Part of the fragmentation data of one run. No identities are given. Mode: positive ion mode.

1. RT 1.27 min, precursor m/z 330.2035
**intense [above 20% of base peak]** 163.039; 149.059; 105.033
**moderate [5-20%]** 242.996; 217.117; 175.080; 173.089; 150.063; 116.070; 86.095; 84.078
**faint [below 5%]** 243.128; 203.089; 145.031; 140.071; 130.087

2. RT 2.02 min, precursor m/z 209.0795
**intense [above 20% of base peak]** 162.055; 144.045
**moderate [5-20%]** 164.059; 163.059; 148.039; 134.060; 116.051; 105.031

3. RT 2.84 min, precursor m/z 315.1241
**intense [above 20% of base peak]** 313.154; 149.060; 105.033
**moderate [5-20%]** 269.134; 267.153; 205.135; 166.087; 163.086; 150.091; 150.063; 121.088; 120.080; 110.073; 106.034; 84.079
**faint [below 5%]** 315.126; 176.076; 156.085

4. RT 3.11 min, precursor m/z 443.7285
**intense [above 20% of base peak]** 206.118
**moderate [5-20%]** 425.242; 294.219; 277.191; 276.208; 223.145; 220.134; 207.122; 205.133; 149.058; 107.049
**faint [below 5%]** 426.247; 295.220; 278.194; 227.101; 199.108; 143.118; 72.081

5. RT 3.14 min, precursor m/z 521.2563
**intense [above 20% of base peak]** 521.257
**moderate [5-20%]** 337.106; 259.058; 234.126; 231.103; 201.123; 173.092; 136.075; 129.102; 120.082; 110.071; 86.096; 70.065
**faint [below 5%]** 392.207; 347.115; 228.129; 132.102; 96.048

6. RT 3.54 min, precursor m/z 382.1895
**intense [above 20% of base peak]** 382.187; 180.101
**moderate [5-20%]** 357.665; 303.168; 263.075; 261.134; 205.046; 195.087; 182.113; 169.082; 164.068; 129.098; 124.074; 120.080

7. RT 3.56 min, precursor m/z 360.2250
**intense [above 20% of base peak]** 235.145; 206.118
**moderate [5-20%]** 236.147; 218.118; 217.134; 207.120; 192.101; 180.101; 166.086
**faint [below 5%]** 343.201; 220.131; 219.118; 175.124; 163.073; 146.096

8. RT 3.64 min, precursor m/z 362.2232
**intense [above 20% of base peak]** 235.144; 206.117
**moderate [5-20%]** 236.148; 218.119; 207.122; 192.102; 180.101; 166.085; 163.075; 133.087; 89.060
**faint [below 5%]** 220.131; 217.136; 195.090; 146.095; 136.075; 131.086; 105.034

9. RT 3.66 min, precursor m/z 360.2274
**intense [above 20% of base peak]** 235.145; 206.117
**moderate [5-20%]** 301.117; 283.110; 273.123; 255.113; 220.132; 218.116; 207.120; 192.099; 180.101; 175.123; 166.088; 163.075; 146.097; 134.095; 105.034
**faint [below 5%]** 236.143

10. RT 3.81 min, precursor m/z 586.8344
**intense [above 20% of base peak]** 481.261; 437.234; 393.214; 349.180; 341.150; 297.159; 261.130; 215.139; 195.087; 180.102; 155.072; 133.084; 129.101; 89.060; 86.095; 70.066
**moderate [5-20%]** 217.102; 177.115

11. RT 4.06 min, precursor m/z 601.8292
**intense [above 20% of base peak]** 245.130; 229.155
**moderate [5-20%]** 358.216; 246.129; 244.127; 230.158; 226.121; 217.133; 215.138; 197.127; 183.148; 180.100; 129.101; 86.095; 70.065
**faint [below 5%]** 573.344; 489.254; 216.141

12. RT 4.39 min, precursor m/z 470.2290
**intense [above 20% of base peak]** 345.144
**moderate [5-20%]** 470.234; 347.157; 346.152; 343.162; 329.137; 327.136; 287.140; 283.115; 253.147; 237.107; 209.085; 181.085; 180.101; 166.089; 160.075; 157.060; 123.041

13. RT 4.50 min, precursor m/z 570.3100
**intense [above 20% of base peak]** 570.312; 510.289; 472.344; 413.325; 412.322; 394.310; 353.178; 255.212
**moderate [5-20%]** 552.303; 511.291; 492.277; 464.254; 463.250; 454.335; 430.333; 395.313; 365.284; 165.093

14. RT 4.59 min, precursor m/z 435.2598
**intense [above 20% of base peak]** 207.113; 151.122
**moderate [5-20%]** 433.347; 432.342; 415.337; 414.336; 292.199; 229.152; 208.114; 180.104; 179.118; 164.070
**faint [below 5%]** 416.343; 159.119; 137.068; 131.070; 123.081; 116.070

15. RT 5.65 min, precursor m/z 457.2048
**intense [above 20% of base peak]** 414.268; 413.267; 123.041
**moderate [5-20%]** 431.279; 415.276; 329.148; 253.108; 223.101; 209.084; 197.078; 193.083; 181.086; 179.068; 169.100; 163.074; 137.056; 123.078; 95.084

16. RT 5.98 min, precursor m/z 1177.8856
**intense [above 20% of base peak]** 358.283; 357.279
**moderate [5-20%]** 786.597; 785.594; 376.293; 375.290; 339.269
**faint [below 5%]** 787.601; 767.583; 359.286

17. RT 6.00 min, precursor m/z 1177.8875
**intense [above 20% of base peak]** 358.283; 357.279
**moderate [5-20%]** 786.597; 785.594; 375.290; 339.269
**faint [below 5%]** 767.583; 376.293; 359.286

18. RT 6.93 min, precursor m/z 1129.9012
**intense [above 20% of base peak]** 360.298; 359.294
**moderate [5-20%]** 341.284
**faint [below 5%]** 361.301; 342.288; 323.273; 263.200; 249.185; 245.226; 223.169; 209.153; 195.138; 177.163; 169.122; 163.148; 149.132

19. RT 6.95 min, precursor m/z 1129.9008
**intense [above 20% of base peak]** 360.298; 359.295
**moderate [5-20%]** 341.284
**faint [below 5%]** 361.301; 342.287; 323.274; 263.200; 249.185; 245.227; 223.169; 209.153; 195.138; 177.163; 169.122; 163.148; 149.132

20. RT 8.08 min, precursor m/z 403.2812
**intense [above 20% of base peak]** 403.282
**moderate [5-20%]** 401.380; 401.300; 344.262; 255.119; 197.081; 183.062; 147.117; 137.055; 123.041; 99.043; 97.062

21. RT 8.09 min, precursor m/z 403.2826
**intense [above 20% of base peak]** 403.283
**moderate [5-20%]** 347.257; 197.081; 193.003; 169.088; 159.117; 153.052; 137.095; 123.114; 123.080; 109.063; 99.044; 97.064
**faint [below 5%]** 401.303; 343.265; 175.147

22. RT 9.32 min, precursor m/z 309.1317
**intense [above 20% of base peak]** 309.133; 307.152; 307.116; 195.100; 181.081; 179.068; 161.096; 157.095; 149.134; 139.074; 137.057; 131.080; 123.081; 123.043; 113.060; 109.062; 102.091; 95.085

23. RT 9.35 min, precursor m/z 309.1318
**intense [above 20% of base peak]** 309.132; 307.150; 279.121; 251.128; 236.875; 235.132; 218.868; 193.085; 181.084; 179.066; 135.078; 130.119; 123.080; 121.101; 121.063; 119.084; 93.071; 60.044

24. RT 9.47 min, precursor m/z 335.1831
**intense [above 20% of base peak]** 335.184; 333.201; 333.164; 277.181; 277.144; 277.105; 223.092; 203.106; 193.081; 189.979; 135.119; 128.109; 121.102; 109.100; 97.064; 95.084; 93.070; 81.068

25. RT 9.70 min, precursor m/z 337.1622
**intense [above 20% of base peak]** 337.166; 335.225; 335.180; 335.145; 284.294; 277.142; 249.111; 223.094; 209.078; 169.047; 142.122; 123.080; 123.039; 121.102; 109.100; 109.065; 101.063; 83.085

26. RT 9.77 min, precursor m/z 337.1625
**intense [above 20% of base peak]** 337.160; 335.217; 284.296; 279.154; 277.142; 223.096; 209.079; 181.082; 169.088; 139.113; 137.097; 128.106; 123.041; 121.062; 97.100; 97.065; 83.085; 60.045

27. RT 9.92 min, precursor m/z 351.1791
**intense [above 20% of base peak]** 351.181; 349.195; 293.136; 291.122; 284.291; 265.140; 251.128; 235.094; 223.093; 221.111; 209.079; 205.121; 181.084; 123.041; 121.101; 109.099; 97.064; 86.097

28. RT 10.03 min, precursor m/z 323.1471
**intense [above 20% of base peak]** 323.147; 193.085; 191.068
**moderate [5-20%]** 321.206; 321.166; 321.126; 265.104; 251.125; 235.132; 209.080; 153.049; 147.115; 137.096; 124.087; 123.080; 121.100; 109.102; 86.095

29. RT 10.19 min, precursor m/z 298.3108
**intense [above 20% of base peak]** 298.312
**moderate [5-20%]** 151.073; 137.096; 133.100; 123.081; 121.099; 116.107; 111.042; 109.100; 102.089; 97.066; 81.069; 60.044
**faint [below 5%]** 175.149; 131.088; 130.122; 119.085; 111.080

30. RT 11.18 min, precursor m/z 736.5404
**intense [above 20% of base peak]** 74.096
**moderate [5-20%]** 393.188; 385.185; 341.158; 329.156; 311.142; 295.151; 255.120; 237.110; 211.095; 209.078; 197.079; 193.083; 181.082; 179.104; 153.053; 137.056; 123.041

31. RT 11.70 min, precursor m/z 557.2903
**intense [above 20% of base peak]** 555.276; 309.166; 295.152; 267.118; 255.121; 253.105; 251.125; 239.093; 237.109; 223.092; 209.078; 197.078; 195.099; 181.083; 179.067; 177.087; 137.057; 123.041

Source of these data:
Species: Homo sapiens
Mass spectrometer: maXis
Preparation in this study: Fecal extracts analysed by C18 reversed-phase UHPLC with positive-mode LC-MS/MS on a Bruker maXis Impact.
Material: feces
Treatment: baseline before ketone supplementation
Method: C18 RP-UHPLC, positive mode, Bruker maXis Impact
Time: baseline
Dataset: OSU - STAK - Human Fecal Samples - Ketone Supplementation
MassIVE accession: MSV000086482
